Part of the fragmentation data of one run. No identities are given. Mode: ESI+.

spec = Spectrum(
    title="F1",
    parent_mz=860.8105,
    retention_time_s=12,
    mzs=[85.028, 126.054, 127.038, 138.053, 145.048, 163.059, 164.062, 168.064, 185.091, 186.073, 204.085, 205.088, 221.111, 222.097, 325.109, 366.138, 367.140, 368.143, 384.151, 407.161, 424.192, 528.191, 546.201, 586.251, 690.244, 691.254, 731.270, 852.288],
    intensities=[8.3, 11.9, 13.6, 20.4, 37.6, 100.0, 10.7, 14.8, 5.9, 16.5, 61.6, 9.6, 6.5, 5.9, 10.3, 26.2, 7.4, 2.7, 12.2, 8.2, 6.7, 12.7, 6.4, 3.7, 9.4, 2.9, 3.7, 2.8]
)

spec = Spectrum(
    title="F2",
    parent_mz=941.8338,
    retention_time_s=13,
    mzs=[127.039, 130.085, 138.054, 147.114, 163.058, 168.063, 177.023, 204.088, 276.152, 365.106, 407.098, 439.141, 467.122, 527.165, 528.163, 541.176, 613.130, 689.085, 689.209, 690.214, 691.213, 705.186, 851.259, 852.258, 938.317, 938.817, 939.319, 940.303],
    intensities=[6.7, 5.2, 5.0, 6.6, 23.3, 5.8, 5.0, 17.7, 4.9, 9.2, 4.7, 5.6, 7.1, 16.2, 4.1, 5.5, 5.0, 4.9, 100.0, 28.3, 9.2, 4.4, 8.3, 4.5, 14.6, 10.4, 9.1, 7.1]
)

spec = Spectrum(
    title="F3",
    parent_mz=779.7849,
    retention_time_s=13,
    mzs=[145.048, 158.967, 164.933, 265.075, 272.063, 347.092, 353.089, 365.104, 366.106, 379.116, 407.098, 429.097, 439.140, 440.150, 451.074, 497.072, 511.089, 527.157, 528.164, 529.172, 543.125, 572.113, 639.113, 689.208, 690.213, 691.225, 711.193, 733.179],
    intensities=[3.2, 3.3, 3.6, 5.2, 8.2, 4.2, 8.9, 23.1, 4.2, 5.7, 4.9, 5.5, 31.3, 6.8, 6.9, 3.0, 9.9, 100.0, 25.4, 4.2, 4.4, 3.0, 3.4, 57.1, 19.3, 4.9, 8.3, 5.4]
)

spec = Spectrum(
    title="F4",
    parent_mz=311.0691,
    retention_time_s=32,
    mzs=[84.043, 91.053, 110.068, 112.084, 118.062, 119.048, 121.028, 123.042, 128.048, 132.078, 136.008, 136.074, 146.058, 147.044, 147.060, 160.074, 163.088, 165.053, 166.058, 170.052, 172.038, 182.081, 202.086, 248.094],
    intensities=[5.2, 4.0, 8.0, 3.7, 4.7, 7.7, 4.5, 16.3, 3.8, 5.6, 3.8, 32.5, 100.0, 6.7, 6.1, 3.9, 3.3, 40.4, 4.6, 3.5, 13.6, 5.8, 5.8, 4.2]
)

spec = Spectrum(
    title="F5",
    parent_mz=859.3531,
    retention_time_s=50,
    mzs=[85.027, 126.053, 127.038, 138.053, 139.056, 145.048, 163.059, 168.064, 173.091, 186.075, 204.086, 205.090, 228.133, 274.140, 329.182, 330.184, 366.140, 431.212, 432.217, 454.221, 501.265, 528.190, 532.261, 533.269, 704.348, 705.350, 706.347, 735.345],
    intensities=[4.9, 14.2, 7.3, 27.8, 4.3, 23.1, 34.4, 30.2, 50.3, 11.5, 100.0, 11.0, 11.7, 24.3, 22.0, 5.6, 17.3, 23.5, 6.7, 5.0, 18.7, 5.5, 23.4, 6.8, 50.2, 13.0, 6.0, 5.5]
)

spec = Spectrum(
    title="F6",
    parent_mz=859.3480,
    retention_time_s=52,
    mzs=[126.053, 127.038, 138.053, 144.066, 145.048, 163.058, 168.064, 169.069, 173.091, 186.074, 204.086, 205.090, 206.090, 228.132, 274.139, 329.179, 366.138, 367.141, 377.177, 431.215, 454.218, 454.719, 501.267, 528.197, 532.260, 533.262, 704.345, 705.352],
    intensities=[23.5, 11.9, 43.8, 5.6, 28.1, 39.5, 38.4, 7.4, 58.8, 13.5, 100.0, 10.0, 5.8, 19.6, 28.4, 32.3, 20.3, 8.2, 6.6, 23.5, 8.3, 6.5, 19.0, 8.8, 35.9, 7.8, 54.9, 16.9]
)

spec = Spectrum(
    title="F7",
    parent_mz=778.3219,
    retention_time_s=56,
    mzs=[85.024, 126.053, 127.037, 138.053, 144.063, 145.048, 163.058, 168.064, 173.091, 174.094, 186.074, 204.085, 205.089, 228.134, 274.139, 329.181, 330.187, 366.139, 431.213, 432.216, 478.221, 501.265, 532.264, 533.264, 578.227, 704.344, 705.352, 735.343],
    intensities=[5.1, 25.4, 10.9, 43.7, 6.9, 21.4, 33.1, 38.4, 65.9, 7.2, 16.3, 100.0, 7.4, 21.2, 28.7, 27.3, 4.9, 19.9, 21.3, 5.0, 5.1, 13.3, 30.3, 10.5, 5.3, 28.2, 15.3, 6.2]
)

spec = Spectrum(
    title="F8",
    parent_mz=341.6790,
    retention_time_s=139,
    mzs=[83.058, 86.097, 93.042, 102.055, 110.070, 111.074, 121.039, 159.075, 165.076, 176.084, 187.070, 194.091, 207.089, 212.090, 221.105, 222.106, 235.083, 249.096, 250.079, 252.106, 253.093, 254.096, 265.128, 267.105, 288.107, 296.138, 306.120, 324.133],
    intensities=[5.8, 20.5, 4.2, 3.4, 100.0, 6.6, 3.1, 4.4, 3.7, 5.3, 3.4, 6.3, 5.4, 6.1, 10.3, 3.3, 3.1, 5.1, 4.9, 12.5, 13.4, 4.1, 3.2, 6.4, 6.1, 4.2, 15.2, 13.1]
)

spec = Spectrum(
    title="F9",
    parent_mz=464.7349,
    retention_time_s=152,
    mzs=[84.079, 86.094, 159.112, 191.118, 193.132, 201.121, 215.069, 243.063, 244.166, 252.169, 271.060, 279.135, 296.160, 318.217, 319.213, 320.199, 336.229, 362.207, 363.208, 379.235, 379.267, 380.220, 381.248, 405.244, 421.239, 423.261, 425.239, 449.236],
    intensities=[6.0, 6.2, 13.9, 20.6, 6.8, 16.6, 7.5, 14.2, 7.6, 18.0, 8.8, 9.7, 20.9, 49.8, 6.6, 8.2, 11.0, 100.0, 16.4, 19.0, 18.0, 28.6, 15.2, 8.2, 6.7, 53.1, 79.2, 13.0]
)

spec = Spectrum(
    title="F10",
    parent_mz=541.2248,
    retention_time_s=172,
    mzs=[110.071, 116.068, 123.054, 126.056, 137.079, 147.044, 177.053, 181.046, 191.067, 195.110, 213.123, 217.118, 220.106, 310.173, 319.199, 335.092, 390.085, 409.185, 460.159, 539.327, 541.224],
    intensities=[4.8, 3.0, 6.1, 3.0, 2.8, 3.2, 3.5, 7.3, 2.4, 4.5, 19.6, 3.1, 2.7, 22.7, 2.8, 2.7, 2.5, 3.2, 2.8, 3.3, 100.0]
)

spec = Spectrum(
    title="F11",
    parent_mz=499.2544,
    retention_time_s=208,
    mzs=[70.066, 86.095, 119.048, 120.079, 129.101, 130.064, 136.075, 141.100, 156.101, 157.103, 159.095, 177.054, 183.117, 187.106, 191.140, 201.123, 204.099, 207.114, 217.079, 229.151, 234.108, 255.063, 256.066, 271.062, 295.086, 357.252, 496.244, 497.265],
    intensities=[4.7, 5.4, 3.4, 7.7, 6.6, 4.8, 12.4, 3.6, 3.4, 4.3, 4.6, 16.8, 4.6, 3.9, 4.2, 28.5, 3.4, 6.4, 4.8, 8.2, 3.7, 100.0, 10.9, 4.7, 3.4, 3.5, 4.2, 3.4]
)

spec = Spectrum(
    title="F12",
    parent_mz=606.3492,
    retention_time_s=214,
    mzs=[70.062, 86.094, 120.080, 145.025, 147.042, 148.074, 175.037, 177.054, 181.048, 187.141, 207.065, 215.138, 230.112, 271.055, 279.134, 280.136, 287.138, 301.070, 302.073, 303.135, 392.213, 448.186, 449.197, 463.127, 465.199, 568.224, 586.239],
    intensities=[2.7, 2.1, 3.0, 2.9, 2.4, 6.4, 2.5, 2.8, 4.7, 8.2, 2.9, 6.2, 3.3, 2.9, 14.4, 5.2, 6.6, 100.0, 11.5, 3.3, 2.3, 2.7, 2.3, 7.9, 2.1, 2.3, 2.1]
)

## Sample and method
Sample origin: Mus musculus
MS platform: maXis
Time: day 0
Sex: male
Treatment: Salmonella infection
Method: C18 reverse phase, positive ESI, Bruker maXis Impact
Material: feces
Health: healthy
Extract: 50% methanol
Project: SEED - Mouse Fecal Samples
Keywords: mouse, fecal, CMI, SEED
